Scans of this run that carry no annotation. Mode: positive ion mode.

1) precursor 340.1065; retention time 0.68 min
moz = [105.000,114.037,132.043,133.050,134.060,152.055,160.041,161.044,162.055,172.043,177.045,178.049,179.052,180.059,202.049,304.083]
abundance = [5,22,14,5,99,5,43,7,8,6,8,100,16,8,9,5]

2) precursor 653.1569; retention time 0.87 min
moz = [130.065,131.067,146.060,162.037,174.037,188.070,189.073,190.054,205.097,206.100,207.058,208.061]
abundance = [44,4,9,3,5,100,17,3,43,6,87,16]

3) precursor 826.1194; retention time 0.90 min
moz = [188.070,189.072,205.097,622.030,623.032]
abundance = [23,4,13,100,16]

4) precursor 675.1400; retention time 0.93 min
moz = [130.065,185.043,188.070,205.097,207.059,227.077,229.041,391.094,392.097,393.092]
abundance = [11,10,7,7,4,4,10,100,17,4]

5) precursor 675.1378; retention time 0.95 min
moz = [130.064,185.043,188.070,205.101,227.077,229.037,391.094,392.096,393.097]
abundance = [14,8,7,4,6,7,100,19,9]

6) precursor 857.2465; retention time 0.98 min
moz = [130.064,146.061,188.071,189.072,205.097,206.100,207.058,208.062,209.052,334.158,369.110,370.118]
abundance = [29,4,39,7,81,12,100,12,4,3,19,6]

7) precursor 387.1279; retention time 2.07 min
moz = [119.050,147.045,157.043,175.039,207.064,208.065,387.127]
abundance = [8,16,5,46,100,14,8]

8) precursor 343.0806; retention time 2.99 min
moz = [118.064,119.069,120.079,144.045,145.047,147.046,162.054,163.057,184.040,185.041,201.010,219.017,236.023,237.027,254.034]
abundance = [49,8,3,29,6,3,100,11,5,5,4,4,4,7,11]

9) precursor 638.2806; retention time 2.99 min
moz = [221.081,222.085,311.146,312.150,313.160,346.090,579.208,580.207,638.283]
abundance = [100,12,7,5,13,9,24,8,32]

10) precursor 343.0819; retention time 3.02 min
moz = [118.065,119.070,144.044,145.046,162.054,163.059,184.036,185.041,218.011,236.023,254.035]
abundance = [55,6,31,5,100,7,8,8,5,5,7]

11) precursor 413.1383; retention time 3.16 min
moz = [105.072,127.042,130.065,131.068,146.026,158.028,188.041,244.101,248.058,266.067,330.096,410.189,411.160]
abundance = [5,4,100,8,25,6,11,4,12,10,5,5,18]

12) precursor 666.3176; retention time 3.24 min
moz = [129.105,138.053,251.091,252.097,301.132,311.145,311.183,445.223,540.007,609.222,622.028,623.033]
abundance = [4,8,75,9,5,14,4,4,6,6,100,13]

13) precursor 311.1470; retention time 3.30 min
moz = [119.048,136.062,147.043,151.037,175.039,176.044,207.065,236.071,251.092,252.095,311.147]
abundance = [6,6,11,3,26,3,34,4,100,14,20]

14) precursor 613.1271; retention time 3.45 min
moz = [127.039,145.049,159.029,162.037,163.040,164.034,204.042,231.051,410.091,411.092]
abundance = [11,7,7,100,10,4,4,6,11,3]

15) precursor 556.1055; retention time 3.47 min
moz = [109.028,127.039,145.049,159.028,162.037,163.040,164.034,231.050,410.090]
abundance = [4,11,6,8,100,12,4,4,6]

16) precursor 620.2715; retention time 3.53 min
moz = [269.937,289.942,291.938,331.953,333.948,351.956,353.956,369.133,373.965,381.134,382.136,393.970,395.966,399.144,400.146,413.975,415.972,455.986,457.983,475.992,477.989,478.986,531.185,540.006,541.009,543.187,544.190,558.016,561.197,562.200,620.272]
abundance = [3,5,4,10,4,6,4,5,3,48,13,19,3,11,5,12,13,19,7,19,38,5,5,100,10,18,7,31,49,16,35]

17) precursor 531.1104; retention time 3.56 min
moz = [109.028,127.039,145.049,147.031,159.028,162.037,163.040,164.033,200.139,231.049,410.090]
abundance = [4,13,5,3,9,100,13,5,7,6,6]

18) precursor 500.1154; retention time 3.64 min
moz = [159.068,160.021,161.024,192.048,193.051,194.044]
abundance = [8,76,10,100,12,4]

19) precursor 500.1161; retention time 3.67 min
moz = [120.077,127.039,129.100,140.071,159.067,160.021,161.024,175.111,192.048,207.070,277.175,337.163,339.176,340.179,413.184,436.232,437.232,439.196,439.228,441.209,497.277,498.286]
abundance = [5,3,4,3,10,69,12,3,100,7,5,12,17,4,4,12,5,4,5,4,5,5]

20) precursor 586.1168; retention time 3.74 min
moz = [86.097,146.026,159.067,160.022,162.021,192.048,193.052,270.049,295.152,296.053,296.147,311.148,339.181,359.112,369.132,370.129,383.118,558.020]
abundance = [5,4,6,41,5,100,7,4,10,7,5,10,9,5,7,4,4,9]

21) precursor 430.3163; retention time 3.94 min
moz = [107.050,109.097,123.082,125.097,131.046,133.100,145.099,161.133,207.079,215.126,232.090,233.081,261.091,265.179,267.160,273.185,275.063,279.103,280.101,307.097,335.222,339.122,340.129,351.122,352.128,353.135,353.236,369.133,370.139,371.142,428.205,430.315]
abundance = [5,5,3,4,5,5,3,4,3,17,4,4,4,3,3,5,4,9,3,6,5,31,6,100,24,5,4,47,11,4,9,51]

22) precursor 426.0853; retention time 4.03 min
moz = [87.006,109.028,117.057,127.040,145.052,150.037,159.028,178.032,179.035,180.025]
abundance = [3,6,15,7,3,14,7,100,8,5]

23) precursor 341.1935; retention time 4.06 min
moz = [105.068,130.063,131.071,152.056,160.076,191.057,215.062,295.186,297.137,323.186,339.177,341.192]
abundance = [5,6,4,4,4,4,6,7,4,14,31,100]

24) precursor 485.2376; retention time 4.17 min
moz = [110.067,133.064,140.069,163.076,175.114,289.176,321.167,323.178,337.111,423.238,429.157,483.218,485.237]
abundance = [6,5,8,4,5,5,6,6,4,11,7,21,100]

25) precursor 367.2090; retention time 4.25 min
moz = [119.048,147.044,147.081,175.040,207.064,261.142,305.207,349.192,350.206,365.192,367.209]
abundance = [5,9,5,16,18,9,6,8,6,10,100]

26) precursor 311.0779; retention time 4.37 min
moz = [92.049,108.043,127.049,141.052,154.059,155.067,156.010,156.075,157.078,173.057,218.020,230.077,245.101,311.078]
abundance = [20,38,4,5,12,8,37,100,6,8,8,5,12,18]

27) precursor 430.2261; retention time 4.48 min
moz = [86.004,107.085,113.043,124.111,125.099,131.017,132.011,133.012,146.028,159.032,182.099,185.064,228.105,229.108,230.105,430.231]
abundance = [3,8,7,4,3,5,43,4,5,4,7,4,100,13,5,4]

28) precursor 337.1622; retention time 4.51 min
moz = [131.083,145.101,157.106,163.073,164.090,207.103,251.090,277.143,293.170,294.175,337.162]
abundance = [5,5,4,5,5,4,9,6,60,16,100]

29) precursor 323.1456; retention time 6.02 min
moz = [127.071,139.072,209.150,210.151,321.278]
abundance = [5,5,100,16,13]

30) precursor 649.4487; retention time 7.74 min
moz = [184.074,649.448]
abundance = [5,100]

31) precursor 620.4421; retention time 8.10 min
moz = [289.943,291.937,331.955,349.963,351.961,353.960,373.964,393.971,395.964,413.975,415.973,455.986,457.982,475.994,477.990,478.988,540.006,541.008,558.016,620.443]
abundance = [4,3,10,4,7,5,3,19,3,13,14,16,5,22,41,6,100,9,32,40]

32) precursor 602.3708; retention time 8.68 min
moz = [309.282,310.278,602.366]
abundance = [31,5,100]

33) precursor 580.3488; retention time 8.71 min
moz = [309.279,310.281,467.370,577.345,580.353]
abundance = [22,5,12,8,100]

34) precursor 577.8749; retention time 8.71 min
moz = [309.279]
abundance = [100]

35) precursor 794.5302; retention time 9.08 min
moz = [184.073,185.078,304.263,305.266,317.247,373.281,374.283,651.502,652.504,794.533]
abundance = [100,7,19,7,5,5,3,14,5,16]

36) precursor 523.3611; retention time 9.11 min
moz = [381.334,521.388,523.361]
abundance = [4,4,100]

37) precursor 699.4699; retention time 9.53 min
moz = [109.104,699.473]
abundance = [5,100]

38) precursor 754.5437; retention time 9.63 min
moz = [184.074,185.076,265.249,277.217,339.290,351.250,574.488,613.482,615.498,616.500,617.490,751.510,754.544]
abundance = [10,1,1,1,1,1,1,1,8,3,1,1,100]

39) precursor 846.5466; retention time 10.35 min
moz = [176.091,184.073,220.037,335.257,573.488,574.488,575.499,792.514]
abundance = [6,21,5,3,100,35,7,3]

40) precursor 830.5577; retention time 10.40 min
moz = [160.096,184.072,222.053,223.055,261.222,573.489,574.493,575.498,689.640,690.645,794.530,795.545,829.042,830.563]
abundance = [3,6,43,3,3,100,41,12,12,7,7,4,3,3]

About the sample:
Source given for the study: food metagenome
Acquired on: maXis
Run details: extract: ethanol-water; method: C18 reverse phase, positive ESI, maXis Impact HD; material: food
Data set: GFOP - Food - Plate1-26;28
Tags: Food, Global FoodOmics, GFOP, Beverage
